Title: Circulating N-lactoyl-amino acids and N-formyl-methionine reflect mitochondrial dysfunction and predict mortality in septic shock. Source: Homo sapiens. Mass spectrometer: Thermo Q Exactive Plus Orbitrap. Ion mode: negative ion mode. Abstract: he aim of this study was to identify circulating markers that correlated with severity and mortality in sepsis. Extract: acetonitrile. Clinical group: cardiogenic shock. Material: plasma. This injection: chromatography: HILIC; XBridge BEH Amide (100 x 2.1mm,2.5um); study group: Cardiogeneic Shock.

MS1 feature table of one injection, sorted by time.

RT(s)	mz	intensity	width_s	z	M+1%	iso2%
242	225.008	4.5e4	8	-	-	-
242	252.979	3.9e4	5	-	-	-
242	84.029	3.8e4	10	-	-	-
244	121.030	6.8e5	6	1	8	-
244	131.035	5.9e5	4	-	-	-
244	263.038	3.1e5	9	-	-	-
244	285.086	2.7e5	8	-	-	-
244	627.209	2.2e5	5	-	-	-
244	116.051	2.1e5	5	-	-	-
244	327.652	2.1e5	9	-	-	-
244	465.138	2.1e5	5	-	-	-
244	319.000	1.8e5	6	-	-	-
244	239.060	1.8e5	5	-	-	-
244	271.626	1.6e5	4	-	-	-
244	320.997	1.1e5	5	-	-	-
244	204.080	9.9e4	6	-	-	-
244	271.156	8.0e4	5	-	-	-
244	314.074	6.6e4	5	-	-	-
245	227.023	6.8e5	16	-	-	-
245	171.027	5.8e5	14	-	-	-
245	137.024	5.0e5	5	-	-	-
245	541.266	4.9e5	5	-	-	-
245	314.994	4.0e5	6	-	-	-
245	92.029	2.3e5	9	-	-	-
245	238.055	2.1e5	12	-	-	-
245	326.644	1.9e5	9	-	-	-
245	283.119	1.9e5	7	-	-	-
246	288.986	7.5e5	9	1	19	-
246	174.038	6.5e5	13	-	-	-
246	270.975	5.7e5	6	-	-	-
246	273.986	5.1e5	6	-	-	-
246	147.030	3.9e5	9	-	-	-
246	277.074	2.6e5	7	-	-	-
246	117.034	2.5e5	7	-	-	-
246	287.990	2.5e5	6	-	-	-
246	201.034	2.4e5	7	-	-	-
246	291.000	2.2e5	10	-	-	-
246	261.079	2.0e5	6	-	-	-
246	279.017	1.7e5	7	-	-	-
246	292.996	1.5e5	6	-	-	-
